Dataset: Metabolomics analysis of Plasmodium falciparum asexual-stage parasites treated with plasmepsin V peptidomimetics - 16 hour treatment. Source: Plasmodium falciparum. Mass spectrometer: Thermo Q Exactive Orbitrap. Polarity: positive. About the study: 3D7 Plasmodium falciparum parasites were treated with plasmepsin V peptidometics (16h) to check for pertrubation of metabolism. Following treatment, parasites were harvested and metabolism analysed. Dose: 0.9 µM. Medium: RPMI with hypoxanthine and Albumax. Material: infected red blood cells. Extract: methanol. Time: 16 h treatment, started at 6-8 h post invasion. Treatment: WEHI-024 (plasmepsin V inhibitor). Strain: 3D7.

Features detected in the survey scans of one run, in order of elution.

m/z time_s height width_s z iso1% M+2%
712.631 984 1.0e5 46 1 40 -
850.547 984 6.3e4 25 - - -
950.504 984 4.9e4 17 - - -
664.644 984 3.2e4 7 - - -
745.619 984 3.2e4 17 - - -
758.631 984 3.1e4 4 - - -
812.588 985 9.3e4 44 - - -
227.199 985 5.1e4 29 - - -
578.698 985 4.8e4 20 - - -
645.663 985 4.5e4 18 - - -
677.656 985 3.7e4 6 - - -
846.573 985 3.5e4 13 - - -
453.257 985 3.5e4 8 - - -
838.611 986 7.4e4 33 - - -
388.719 986 7.2e4 52 - - -
914.537 986 6.1e4 18 - - -
863.561 986 3.4e4 6 - - -
833.560 986 3.2e4 11 - - -
309.058 987 1.4e5 14 - - -
595.683 987 3.5e4 9 - - -
545.709 987 3.3e4 10 - - -
172.985 988 8.1e4 5 - - -
640.697 988 7.7e4 47 - - -
852.539 988 5.1e4 30 - - -
864.559 988 3.2e4 5 - - -
952.496 988 3.1e4 9 - - -
840.608 989 5.9e4 23 - - -
878.566 989 5.5e4 9 - - -
778.610 989 5.4e4 31 - - -
212.074 989 4.7e4 16 - - -
227.151 989 4.4e4 6 - - -
452.699 989 3.3e4 20 - - -
582.672 989 3.1e4 12 - - -
352.762 989 3.3e4 38 - - -
430.125 990 9.0e4 15 - - -
694.641 990 3.5e4 15 - - -
540.742 991 4.2e4 25 - - -
776.614 992 8.3e4 31 1 55 -
740.653 992 5.7e4 35 - - -
199.169 992 4.1e4 9 - - -
